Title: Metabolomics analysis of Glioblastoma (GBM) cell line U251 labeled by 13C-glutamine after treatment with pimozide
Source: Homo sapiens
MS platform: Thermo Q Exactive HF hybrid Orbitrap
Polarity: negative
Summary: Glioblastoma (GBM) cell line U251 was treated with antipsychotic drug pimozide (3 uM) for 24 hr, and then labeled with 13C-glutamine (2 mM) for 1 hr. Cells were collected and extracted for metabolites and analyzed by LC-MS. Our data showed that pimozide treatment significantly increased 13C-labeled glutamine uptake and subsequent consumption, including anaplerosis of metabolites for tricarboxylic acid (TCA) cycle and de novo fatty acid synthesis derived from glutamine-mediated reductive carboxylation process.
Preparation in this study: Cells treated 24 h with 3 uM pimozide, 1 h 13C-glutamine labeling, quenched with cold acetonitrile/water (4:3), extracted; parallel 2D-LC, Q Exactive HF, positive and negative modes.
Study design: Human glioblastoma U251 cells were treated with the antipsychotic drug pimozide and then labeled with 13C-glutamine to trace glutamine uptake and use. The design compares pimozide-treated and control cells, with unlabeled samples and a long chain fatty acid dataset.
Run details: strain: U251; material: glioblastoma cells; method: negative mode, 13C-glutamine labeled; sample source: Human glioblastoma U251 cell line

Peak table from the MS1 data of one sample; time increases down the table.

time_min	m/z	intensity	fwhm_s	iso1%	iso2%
1.61	301.085	1.8e5	1	-	-
1.61	84.045	1.8e5	1	-	-
1.61	142.051	1.2e5	6	-	-
1.61	136.863	1.6e5	5	-	-
1.61	202.036	1.5e5	1	-	-
1.61	195.033	1.4e5	1	-	-
1.61	359.053	1.1e5	1	-	-
1.61	155.010	7.8e5	2	-	-
1.61	547.957	2.2e5	6	-	-
1.61	212.000	1.6e5	1	-	-
1.61	178.978	1.5e5	4	-	-
1.61	287.985	1.4e5	1	-	-
1.61	258.006	1.1e5	1	-	-
1.61	289.942	1.1e5	1	-	-
1.62	304.011	4.0e5	1	-	-
1.62	274.104	2.8e5	1	-	-
1.62	376.099	2.0e5	1	-	-
1.62	226.083	6.5e5	1	-	-
1.62	150.023	1.9e5	1	-	-
1.62	203.103	1.7e5	1	-	-
1.62	227.103	1.7e5	1	-	-
1.62	373.055	1.5e5	1	-	-
1.62	339.087	1.2e5	1	-	-
1.62	243.098	5.2e5	1	-	-
1.62	217.119	5.1e5	1	-	-
1.62	157.012	4.7e5	1	-	-
1.62	563.952	4.5e5	1	-	-
1.62	68.050	2.7e5	1	-	-
1.62	281.054	2.6e5	1	-	-
1.62	381.042	2.3e5	1	-	-
1.62	291.451	2.2e5	1	-	-
1.62	161.039	2.0e5	1	-	-
1.62	663.020	1.9e5	1	-	-
1.62	144.078	1.7e5	1	-	-
1.62	278.054	1.1e5	1	-	-
1.62	242.078	1.1e6	1	-	-
1.62	346.055	8.7e5	1	-	-
1.62	221.030	7.5e5	1	-	-
1.62	288.083	5.5e5	1	-	-
1.62	329.021	4.8e5	1	-	-
1.62	187.042	4.8e5	1	-	-
1.62	201.038	3.5e5	1	-	-
1.62	233.030	3.1e5	1	-	-
1.62	71.014	2.9e5	1	-	-
1.62	189.033	2.7e5	1	-	-
1.62	126.987	2.5e5	1	-	-
1.62	229.082	2.5e5	3	-	-
1.62	233.078	2.4e5	1	-	-
1.62	369.098	2.4e5	1	-	-
1.62	419.462	2.2e5	1	-	-
1.62	111.009	2.1e5	1	-	-
1.62	198.992	2.1e5	1	-	-
1.62	268.997	2.1e5	1	-	-
1.62	217.083	1.9e5	1	-	-
1.62	102.056	1.9e5	2	-	-
1.62	185.012	1.8e5	1	-	-
1.62	172.025	1.7e5	1	-	-
1.62	243.062	1.7e5	1	-	-
1.62	313.022	1.7e5	1	-	-
1.63	540.053	1.2e6	1	-	-
1.63	134.047	1.1e6	2	-	-
1.63	604.069	9.2e5	2	28	-
1.63	203.067	8.9e5	1	-	-
1.63	253.002	7.3e5	1	-	-
1.63	173.057	6.4e5	1	-	-
1.63	187.072	6.3e5	1	-	-
1.63	390.114	5.0e5	1	-	-
1.63	144.012	4.7e5	1	-	-
1.63	235.046	4.6e5	1	-	-
1.63	249.054	4.5e5	1	-	-
1.63	179.056	4.2e5	1	-	-
1.63	241.002	4.2e5	2	-	-
1.63	213.007	3.8e5	1	-	-
1.63	538.145	3.7e5	1	-	-
1.63	283.012	3.7e5	1	-	-
1.63	203.020	3.6e5	1	-	-
1.63	293.045	3.6e5	1	-	-
1.63	219.680	3.4e5	1	-	-
1.63	267.995	3.0e5	1	-	-
1.63	347.039	2.8e5	1	-	-
1.63	653.139	2.7e5	1	-	-
1.63	133.992	1.8e5	1	-	-
1.63	259.004	1.1e6	1	-	-
1.63	630.113	9.9e5	1	-	-
1.63	209.012	9.0e5	1	-	-
1.63	88.040	8.2e5	1	-	-
1.63	156.030	7.8e5	1	-	-
1.63	481.123	6.8e5	1	-	-
1.63	582.172	6.8e5	1	-	-
1.63	239.023	5.7e5	3	-	-
1.63	197.012	5.6e5	1	-	-
1.63	566.090	5.3e5	1	-	-
1.63	362.051	5.3e5	1	-	-
1.63	207.051	5.1e5	1	-	-
1.63	269.033	4.9e5	1	-	-
1.63	100.023	4.7e5	1	-	-
1.63	259.057	4.1e5	1	-	-
1.63	175.025	3.5e5	1	-	-
1.63	254.077	3.3e5	1	-	-
1.63	310.076	3.3e5	1	-	-
